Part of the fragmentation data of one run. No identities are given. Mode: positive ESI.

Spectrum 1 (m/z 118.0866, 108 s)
(99.0476 21) (118.0850 100)

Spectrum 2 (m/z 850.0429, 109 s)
(123.0470 47) (266.9183 42) (324.9290 46) (352.9912 43) (475.9368 53) (577.1273 40) (730.6704 48) (773.7713 44) (808.0062 100) (810.0192 40)

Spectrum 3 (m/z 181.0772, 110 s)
(97.9676 71) (123.0867 32) (131.9755 41) (139.9862 39) (159.9736 100) (162.0061 45) (163.9470 41) (165.0919 36) (177.9802 40) (181.0807 50)

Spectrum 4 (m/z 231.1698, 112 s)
(102.0536 21) (132.1035 29) (185.1642 14) (187.0980 20) (195.1000 28) (195.1778 27) (195.9061 27) (213.0261 35) (214.1155 19) (231.1728 100)

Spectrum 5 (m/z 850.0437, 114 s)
(205.0675 31) (245.9380 32) (256.9641 26) (343.9883 31) (457.9089 27) (543.9616 33) (675.9796 32) (780.0323 31) (807.9934 100) (850.0419 50)

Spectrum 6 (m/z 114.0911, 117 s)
(82.5357 48) (114.0914 100)

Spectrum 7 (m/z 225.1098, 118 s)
(125.9126 56) (127.1088 44) (139.9885 48) (141.9585 100) (156.9795 44) (166.0844 65) (183.0656 47) (202.9918 51) (203.9049 58) (209.1644 46)

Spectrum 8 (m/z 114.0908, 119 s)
(80.7931 33) (114.0899 100)

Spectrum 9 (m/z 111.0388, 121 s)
(74.9747 37) (87.0028 53) (88.0237 82) (97.0222 42) (99.0137 100) (99.1049 13) (111.0411 42)

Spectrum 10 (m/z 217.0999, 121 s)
(123.0822 29) (127.0774 30) (141.9214 27) (144.0796 58) (144.1086 26) (155.1070 55) (165.0943 31) (183.0979 77) (202.1090 26) (217.0971 100)

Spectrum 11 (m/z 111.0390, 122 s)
(87.0032 41) (90.5241 35) (97.0281 28) (98.5114 61) (99.0142 72) (99.5296 100) (107.5170 39)

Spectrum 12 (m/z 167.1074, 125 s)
(131.8864 43) (139.9814 46) (149.0472 46) (151.0782 59) (151.1002 100)

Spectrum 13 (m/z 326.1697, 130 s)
(109.0664 79) (147.0830 80) (233.1338 70) (245.3086 63) (246.1593 69) (255.0493 79) (278.1313 100) (280.1715 97) (281.1682 92) (309.2238 62)

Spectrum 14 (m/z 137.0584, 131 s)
(119.9508 16) (137.0552 100)

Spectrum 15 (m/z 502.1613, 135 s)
(136.0556 20) (137.0581 61) (138.0618 22) (138.0781 18) (179.0718 25) (253.0784 20) (311.0408 25) (317.0868 23) (416.2074 21) (502.1678 100)

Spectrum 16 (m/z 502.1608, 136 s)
(97.0261 33) (137.0599 47) (147.0468 30) (256.8907 32) (261.0816 33) (275.2643 35) (293.2095 33) (317.0896 36) (471.1017 33) (502.1666 100)

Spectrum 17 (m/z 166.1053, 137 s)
(89.0585 48) (90.9047 53) (102.9734 53) (107.0516 72) (115.0380 55) (132.0714 59) (144.0000 100) (148.0755 53) (150.0780 51) (152.9728 49)

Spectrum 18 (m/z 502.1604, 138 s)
(177.0557 24) (227.0877 24) (275.0720 25) (317.0826 26) (375.7139 25) (406.7313 27) (446.3020 31) (464.2863 27) (499.2706 25) (502.1593 100)

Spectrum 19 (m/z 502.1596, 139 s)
(142.0589 31) (185.0776 22) (207.0708 23) (238.0985 28) (284.1478 23) (402.8957 23) (462.9894 25) (473.0139 23) (486.1391 25) (502.1603 100)

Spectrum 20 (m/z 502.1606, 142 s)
(154.1603 74) (209.0753 63) (257.0980 88) (286.9696 88) (318.0995 100) (343.1814 72) (368.9438 63) (383.0087 67) (411.1213 82) (446.0461 70)

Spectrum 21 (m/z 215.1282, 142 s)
(125.1130 82) (136.9382 68) (139.0798 77) (154.1282 74) (155.0650 86) (155.1046 74) (155.1294 94) (172.1360 100) (181.0886 71) (199.1105 80)

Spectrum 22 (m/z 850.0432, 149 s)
(249.9007 36) (299.9229 32) (370.1323 53) (562.2432 33) (609.1683 32) (664.8447 37) (707.3502 40) (808.0032 100) (809.0148 32) (850.0385 53)

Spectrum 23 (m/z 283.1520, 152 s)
(123.0955 20) (143.1033 16) (207.0993 25) (247.0678 17) (265.0345 19) (265.1543 16) (266.2593 17) (267.1741 20) (268.1049 20) (283.1508 100)

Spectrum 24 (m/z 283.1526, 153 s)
(95.0488 26) (97.0653 19) (109.0997 19) (145.0457 21) (153.1205 22) (155.1122 20) (265.1416 21) (265.2516 20) (280.2074 22) (283.1505 100)

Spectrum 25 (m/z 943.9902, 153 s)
(181.0512 44) (299.1316 57) (323.2148 43) (478.2859 52) (492.9876 44) (615.9998 43) (740.4398 50) (778.2236 43) (800.3394 46) (943.9903 100)

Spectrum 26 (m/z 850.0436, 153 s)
(129.0527 38) (245.9349 41) (350.1063 41) (363.1740 36) (392.9701 44) (571.5817 40) (773.3179 38) (775.6360 38) (778.3900 35) (807.9913 100)

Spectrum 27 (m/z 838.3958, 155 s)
(242.1217 70) (398.2489 53) (441.2479 50) (476.7224 60) (507.1777 51) (702.6530 52) (710.3683 51) (711.3728 100) (829.0671 52) (836.0120 58)

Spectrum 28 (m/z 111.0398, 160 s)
(81.5185 38) (96.0067 100) (98.5063 44) (99.0179 58)

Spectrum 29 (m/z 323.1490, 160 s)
(93.0687 55) (113.0574 64) (115.0743 100) (123.1198 70) (167.1030 56) (202.1063 51) (202.9154 50) (219.0941 56) (230.1085 57) (314.6591 49)

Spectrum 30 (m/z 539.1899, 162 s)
(163.0734 100) (175.0722 52) (282.1375 48) (332.1390 55) (353.1444 54) (445.9664 50) (492.3479 46) (518.9839 51) (535.7789 45) (539.1921 48)

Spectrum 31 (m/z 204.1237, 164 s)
(116.0081 44) (132.1054 56) (158.1176 100) (163.0319 48) (172.1021 45) (186.1094 43) (186.1339 41) (187.1414 54) (193.0948 52) (204.1251 69)

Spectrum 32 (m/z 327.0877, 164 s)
(123.0447 48) (149.0667 41) (149.8614 37) (163.0398 40) (165.0459 33) (175.0390 100) (179.7935 31) (188.0726 31) (285.2830 46) (289.0580 32)

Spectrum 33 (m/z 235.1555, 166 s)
(107.0825 39) (113.0700 32) (125.0956 100) (143.1057 37) (159.0812 37) (174.0689 36) (189.0882 67) (190.9956 41) (217.1460 36) (219.1028 52)

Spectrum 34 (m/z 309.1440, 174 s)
(121.0419 18) (131.0796 19) (139.0507 21) (202.1658 20) (220.0613 18) (229.1567 19) (253.9934 25) (292.1366 18) (307.1581 20) (309.1437 100)

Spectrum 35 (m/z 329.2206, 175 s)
(109.0624 53) (145.0458 63) (151.0717 80) (219.0745 56) (237.0889 75) (254.1328 54) (255.1035 69) (270.1696 60) (275.1258 61) (329.2158 100)

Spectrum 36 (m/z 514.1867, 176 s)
(137.0585 35) (140.0437 12) (155.0725 20) (181.0490 100) (182.0514 32) (183.0119 13) (199.0599 18) (325.0897 21) (343.1028 33) (377.8327 18)

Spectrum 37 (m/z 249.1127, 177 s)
(141.0892 65) (143.0844 86) (157.0923 85) (159.0813 89) (187.0735 78) (199.0713 74) (204.0838 85) (213.1479 88) (219.0988 70) (235.0868 100)

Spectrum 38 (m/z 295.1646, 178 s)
(101.0619 16) (121.0485 16) (139.0519 22) (140.0521 15) (161.1035 14) (173.1521 11) (199.1834 16) (244.8823 11) (271.0623 14) (295.1643 100)

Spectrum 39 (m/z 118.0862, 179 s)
(106.0502 2) (118.0854 100)

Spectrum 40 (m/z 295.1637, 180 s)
(99.0792 34) (131.0476 27) (133.0625 25) (139.0516 30) (140.0527 29) (154.9140 26) (195.1109 25) (217.9165 30) (261.1491 33) (295.1638 100)

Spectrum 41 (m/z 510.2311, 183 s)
(120.0184 16) (121.0485 13) (137.0597 23) (138.0361 14) (165.0740 15) (181.0498 100) (205.0875 13) (242.0473 13) (267.1595 14) (419.7516 14)

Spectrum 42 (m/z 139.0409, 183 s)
(84.9588 22) (102.9694 28) (105.9070 14) (107.0496 19) (116.9715 29) (120.9742 17) (121.0289 100) (122.0281 16) (139.0407 90)

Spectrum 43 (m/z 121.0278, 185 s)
(81.5220 28) (90.5246 72) (99.5305 47) (108.5439 28) (111.0393 18) (121.0280 100)

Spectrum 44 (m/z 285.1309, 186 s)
(101.0539 46) (109.0644 34) (126.1335 38) (131.0863 31) (181.1099 38) (219.2332 45) (235.0501 42) (263.7351 44) (283.1500 32) (285.1275 100)

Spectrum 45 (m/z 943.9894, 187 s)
(212.1013 30) (224.0632 28) (302.1060 33) (439.0328 28) (602.1058 29) (714.1920 30) (748.1786 28) (800.9803 28) (868.3932 30) (943.9839 100)

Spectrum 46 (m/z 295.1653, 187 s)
(95.0824 36) (121.0353 43) (133.0946 41) (139.0492 39) (158.9608 33) (185.1289 38) (255.2715 56) (279.1667 34) (279.1932 33) (295.1629 100)

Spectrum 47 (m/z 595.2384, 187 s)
(124.0523 28) (167.0760 56) (173.0594 36) (180.0894 32) (205.0885 70) (206.0916 27) (223.0962 34) (265.1049 100) (281.1198 28) (401.1581 40)

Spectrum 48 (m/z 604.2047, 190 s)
(181.0477 29) (282.9829 29) (319.1179 30) (405.1254 35) (419.1125 30) (441.1725 37) (537.1556 36) (583.7319 31) (589.3262 30) (604.2051 100)

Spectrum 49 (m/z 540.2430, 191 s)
(163.0749 82) (177.0898 100) (181.0484 48) (211.1731 34) (221.1175 63) (221.1655 32) (331.1559 97) (332.1753 31) (347.2184 36) (507.5177 37)

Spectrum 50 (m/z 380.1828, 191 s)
(141.0891 51) (154.0616 48) (175.1143 60) (233.0708 81) (247.1461 56) (248.1410 100) (272.0418 53) (278.1514 51) (314.1339 51) (315.2235 47)

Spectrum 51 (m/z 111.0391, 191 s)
(88.0213 95) (96.0047 80) (99.0110 100) (100.1049 36)

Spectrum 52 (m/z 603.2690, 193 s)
(197.0764 27) (205.0803 22) (211.0951 18) (227.0577 34) (263.0814 29) (264.0808 19) (415.1625 100) (416.1682 35) (417.1663 25) (433.1713 22)

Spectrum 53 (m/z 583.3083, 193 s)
(91.0564 17) (163.0827 18) (344.6598 17) (393.1475 16) (393.1948 24) (395.2050 100) (396.2079 29) (538.1973 21) (572.8087 26) (580.5566 18)

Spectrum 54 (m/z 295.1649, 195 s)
(107.0414 11) (121.0388 27) (139.0470 10) (155.1047 10) (220.7873 13) (252.9489 10) (264.0809 10) (277.1563 40) (293.0124 13) (295.1652 100)

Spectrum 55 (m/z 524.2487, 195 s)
(149.0594 44) (181.0501 100) (182.0557 51) (242.0845 33) (287.1206 35) (313.1517 34) (321.8440 46) (324.0804 39) (325.0976 36) (516.9706 37)

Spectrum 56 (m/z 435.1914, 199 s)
(105.0699 13) (107.0488 22) (121.0682 14) (133.0672 22) (139.0482 66) (166.1228 11) (227.0878 12) (364.3722 11) (419.2997 16) (435.1929 100)

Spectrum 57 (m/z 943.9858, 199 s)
(97.0614 26) (141.0915 23) (225.0792 28) (309.1506 31) (397.0436 24) (542.0042 24) (598.1615 25) (807.1024 32) (825.7329 24) (943.9789 100)

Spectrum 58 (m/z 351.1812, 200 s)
(121.0398 72) (151.0782 81) (182.0744 78) (238.1200 100) (251.1221 63) (253.1607 65) (255.0843 73) (289.0749 89) (297.1956 62) (349.2014 63)

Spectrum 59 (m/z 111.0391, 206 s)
(87.0032 97) (95.0294 18) (96.0066 100) (98.0155 11) (99.0100 57)

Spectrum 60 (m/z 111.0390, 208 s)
(88.1006 65) (97.0300 42) (99.0119 100) (111.0393 45)

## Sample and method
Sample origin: Homo sapiens
Acquired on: maXis
Clinical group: healthy
Time: week 5.5
Treatment: common beauty products applied
Method: C18 positive ESI, maXis Q-TOF
Material: skin swab, Foot
Data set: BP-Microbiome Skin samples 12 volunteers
